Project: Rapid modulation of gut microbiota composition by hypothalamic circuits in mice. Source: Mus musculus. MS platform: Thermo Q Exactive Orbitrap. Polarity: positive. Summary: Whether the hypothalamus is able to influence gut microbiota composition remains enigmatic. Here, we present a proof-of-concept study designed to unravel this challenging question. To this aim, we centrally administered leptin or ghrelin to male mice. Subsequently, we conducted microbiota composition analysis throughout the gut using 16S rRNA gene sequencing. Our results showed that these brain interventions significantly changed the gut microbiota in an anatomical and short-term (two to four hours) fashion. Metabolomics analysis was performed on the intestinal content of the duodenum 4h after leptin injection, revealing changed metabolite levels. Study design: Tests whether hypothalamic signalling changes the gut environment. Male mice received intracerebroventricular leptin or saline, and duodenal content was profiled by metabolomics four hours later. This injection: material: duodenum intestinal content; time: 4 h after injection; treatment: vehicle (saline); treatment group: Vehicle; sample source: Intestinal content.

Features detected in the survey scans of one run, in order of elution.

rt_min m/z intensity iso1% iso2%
17.64 144.6177 1.5e5 - -
17.64 218.1499 6.0e4 - -
17.64 121.0837 5.3e4 - -
17.64 267.1716 3.9e4 - -
17.69 213.0982 9.5e5 9 -
17.69 270.1195 4.5e5 11 -
17.69 213.6391 1.5e5 - -
17.69 292.1014 1.2e5 - -
17.69 260.1716 1.1e5 - -
17.69 235.0801 8.5e4 - -
17.69 208.0393 3.6e4 - -
17.75 74.0965 1.6e6 - -
17.75 289.1867 1.8e5 - -
17.75 336.2438 5.4e4 - -
17.80 83.0813 9.9e4 - -
17.80 265.0906 8.7e4 - -
17.80 114.0999 8.0e4 - -
17.80 138.1026 6.6e4 - -
17.91 246.1560 9.8e5 - -
17.91 331.1974 7.4e4 - -
17.96 118.0663 1.8e5 - -
17.96 513.3090 1.3e5 41 -
17.96 110.0600 9.5e4 - -
17.96 284.1713 4.3e4 - -
18.02 151.6256 1.1e6 14 -
18.07 276.1664 1.6e6 10 -
18.07 79.9898 7.2e5 - -
18.07 319.1972 1.1e5 - -
18.07 298.1483 1.1e5 - -
18.07 302.2434 7.4e4 - -
18.07 132.0966 6.8e4 - -
18.07 333.1877 6.0e4 - -
18.07 275.1710 5.9e4 - -
18.07 115.0725 5.7e4 - -
18.07 132.1070 5.7e4 - -
18.07 318.2031 5.0e4 - -
18.12 150.0584 1.5e6 - -
18.12 104.0706 1.4e6 - -
18.12 349.2079 4.1e5 - -
18.12 232.1402 2.8e5 - -
18.12 92.0592 5.0e4 - -
18.12 227.9255 3.5e4 - -
18.12 81.0648 3.2e4 - -
18.12 174.1125 3.0e4 - -
18.12 127.0615 2.9e4 - -
18.18 182.9852 1.6e6 4 26
18.18 144.9822 1.5e6 - -
18.18 189.1345 1.4e6 7 -
18.18 170.1651 6.2e5 9 -
18.18 197.0008 5.5e5 - -
18.18 186.9810 1.5e5 - -
18.18 199.0012 1.4e5 - -
18.18 226.0119 1.2e5 - -
18.18 199.1430 6.5e4 - -
18.18 121.0839 5.9e4 - -
18.18 212.1029 3.5e4 - -
18.18 181.0144 3.4e4 - -
18.23 305.1816 1.3e5 - -
18.23 373.3138 3.8e4 - -
18.23 92.0369 3.3e4 - -
18.23 160.1080 3.2e4 - -
18.23 137.1073 3.0e4 - -
18.23 149.0710 3.0e4 - -
18.29 218.1498 1.1e6 - -
18.29 88.0757 9.3e5 - -
18.29 130.1591 8.2e5 - -
18.29 141.1135 6.0e5 - -
18.29 634.5403 1.4e5 - -
18.29 345.0778 5.1e4 - -
18.29 122.0709 4.1e4 - -
18.29 217.1046 3.4e4 - -
18.29 150.1278 3.3e4 - -
18.34 289.1616 1.8e5 - -
18.34 83.0804 1.5e5 - -
18.34 114.0985 1.2e5 - -
18.34 185.1648 9.5e4 - -
18.45 248.1603 1.5e6 10 -
18.45 270.1422 2.3e5 - -
18.45 303.1772 1.1e5 - -
18.45 572.2424 4.8e4 - -
18.45 130.0974 3.8e4 - -
18.45 149.0822 3.4e4 - -
18.45 95.0567 3.1e4 - -
18.50 161.1284 6.2e5 9 -
18.50 247.1011 4.4e4 - -
18.50 180.0875 2.9e4 - -
18.50 175.0866 2.9e4 - -
18.50 124.0428 2.8e4 - -
18.55 79.9898 5.7e5 - -
18.55 204.1343 3.2e5 - -
18.55 610.5403 1.1e5 - -
18.55 114.0336 1.1e5 - -
18.55 139.0978 7.2e4 - -
18.55 178.1226 5.9e4 - -
18.55 75.0571 3.2e4 - -
18.61 262.1508 1.1e6 9 -
18.61 246.1559 2.7e5 - -
18.61 118.0662 1.8e5 - -
18.61 284.1327 1.6e5 - -
18.61 292.2267 4.9e4 - -
